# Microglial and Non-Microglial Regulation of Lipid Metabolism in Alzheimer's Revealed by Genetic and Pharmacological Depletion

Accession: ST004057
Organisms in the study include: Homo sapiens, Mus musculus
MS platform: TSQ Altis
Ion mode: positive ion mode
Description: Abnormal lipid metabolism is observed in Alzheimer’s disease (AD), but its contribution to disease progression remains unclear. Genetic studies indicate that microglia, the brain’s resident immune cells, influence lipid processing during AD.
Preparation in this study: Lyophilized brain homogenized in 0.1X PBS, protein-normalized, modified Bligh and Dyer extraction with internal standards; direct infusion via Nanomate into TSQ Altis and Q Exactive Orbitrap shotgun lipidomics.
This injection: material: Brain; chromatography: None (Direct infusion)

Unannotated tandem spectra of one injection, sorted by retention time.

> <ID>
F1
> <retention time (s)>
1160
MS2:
647.333   55, 692.211   949
692.781   431, 693.442   999
706.000   53, 708.671   146
734.687   182, 749.526   513
760.417   44, 767.500   93
780.791   439, 785.750   42
791.750   150, 792.500   91
795.167   57, 806.546   386
814.501   149, 815.917   96
817.583   117, 820.583   275
831.289   123, 832.500   41
833.500   207, 835.796   77
849.833   68, 851.070   163
856.421   535, 884.922   172

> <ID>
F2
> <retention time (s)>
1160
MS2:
603.333   77, 604.417   149
606.500   174, 609.153   104
629.084   220, 641.334   137
659.750   41, 677.342   107
679.417   386, 692.546   594
693.840   180, 694.709   886
705.583   29, 717.873   78
721.250   32, 731.333   87
745.418   738, 796.250   28
800.000   42, 806.733   999
807.834   120, 809.500   32
814.750   16, 816.956   944
833.535   109, 834.787   708
854.167   171, 863.675   264

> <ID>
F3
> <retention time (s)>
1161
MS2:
603.500   112, 604.668   309
613.417   45, 637.083   65
664.087   105, 679.256   247
691.230   231, 692.505   999
693.527   187, 695.918   343
704.752   189, 710.500   71
732.917   166, 734.750   70
762.917   153, 784.087   315
786.668   101, 795.004   197
796.004   97, 796.927   128
806.607   338, 807.575   299
815.833   97, 816.917   124
820.533   254, 824.917   68
834.919   132, 869.002   170

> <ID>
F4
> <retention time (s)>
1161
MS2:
608.917   276, 612.836   155
617.167   302, 627.002   267
640.334   777, 654.417   234
659.667   145, 685.417   304
687.422   534, 692.311   999
692.836   355, 693.673   345
721.750   96, 736.500   223
745.417   258, 769.667   462
778.837   114, 797.502   380
807.771   814, 808.583   129
816.680   151, 824.583   94
831.667   419, 832.834   310
834.833   173, 848.500   243
861.584   254, 892.502   219

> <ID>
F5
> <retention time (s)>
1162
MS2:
627.583   69, 631.668   340
651.250   89, 659.583   97
692.545   910, 693.759   115
716.000   49, 717.667   134
720.917   100, 729.250   193
750.750   32, 773.917   203
775.507   158, 778.750   122
806.500   198, 807.575   725
816.787   428, 817.917   192
818.583   999, 819.920   351
821.917   263, 822.500   574
824.584   91, 828.333   268
834.750   33, 836.760   477
868.084   230

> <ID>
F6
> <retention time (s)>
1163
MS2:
609.833   14, 647.400   99
653.250   209, 692.507   999
693.761   195, 694.577   83
709.000   28, 725.167   51
733.250   260, 734.750   29
749.528   311, 752.000   45
805.760   119, 806.749   53
807.918   145, 808.833   15
816.775   181, 818.509   90
819.753   379, 820.417   110
880.751   33, 887.750   87
894.084   43

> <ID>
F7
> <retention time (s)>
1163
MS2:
652.418   94, 659.083   18
666.417   61, 692.658   999
694.484   238, 695.250   310
717.667   466, 732.833   13
734.668   746, 740.333   210
754.750   12, 761.502   377
791.077   317, 796.171   775
805.147   319, 807.919   302
811.513   391, 817.673   194
818.599   224, 831.430   478
833.083   34, 833.750   175
834.934   218, 836.255   786
836.833   56, 879.333   28
883.583   43

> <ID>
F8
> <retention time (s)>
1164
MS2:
667.250   84, 681.083   170
690.750   95, 692.446   999
693.547   280, 705.333   72
714.208   80, 720.917   64
734.577   48, 742.833   267
747.168   85, 750.583   105
751.584   249, 752.252   90
779.671   97, 790.926   702
793.833   121, 806.671   130
807.750   31, 808.455   38
816.861   171, 818.000   43
820.917   30, 832.917   35
835.718   136, 838.751   209
840.750   79, 861.917   265

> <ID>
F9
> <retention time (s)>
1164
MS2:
647.378   476, 662.417   50
677.250   25, 692.625   999
693.671   559, 716.333   236
734.750   70, 740.083   178
748.333   123, 750.500   22
752.833   88, 773.083   13
795.559   169, 806.917   98
807.761   84, 809.751   122
814.750   53, 816.795   433
818.833   23, 819.607   26
826.917   242, 829.350   75
835.568   446, 849.417   109
860.667   186, 867.750   72

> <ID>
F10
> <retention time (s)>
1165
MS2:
629.417   163, 692.406   999
693.683   464, 694.667   202
700.000   236, 732.000   232
733.833   130, 734.500   233
735.755   201, 745.750   136
749.751   318, 757.168   431
767.294   681, 772.417   715
778.835   977, 793.679   188
796.418   306, 797.085   203
804.812   566, 806.780   460
816.702   593, 817.667   192
818.584   339, 820.170   173
821.083   382, 832.588   502
839.668   362, 862.917   129

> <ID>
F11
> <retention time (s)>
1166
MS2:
637.334   597, 640.336   683
642.418   461, 648.333   80
663.333   456, 671.188   283
672.671   457, 680.667   93
725.596   228, 737.421   504
791.667   617, 793.750   257
795.813   302, 806.639   897
815.917   57, 816.834   999
817.917   110, 818.670   79
819.500   198, 820.917   124
823.715   438, 834.731   715
835.669   638, 848.839   82
850.759   202, 852.167   377
873.667   76, 886.333   92

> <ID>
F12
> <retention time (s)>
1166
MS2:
622.337   37, 654.500   46
658.558   29, 660.000   33
661.418   105, 671.583   48
686.177   122, 691.667   20
692.618   999, 693.695   74
709.333   24, 762.750   75
767.669   100, 778.833   17
804.667   158, 806.917   84
807.609   31, 815.536   289
816.669   355, 817.801   52
818.644   299, 819.917   39
820.668   111, 832.417   103
833.896   182, 834.614   499
835.667   65, 841.417   240
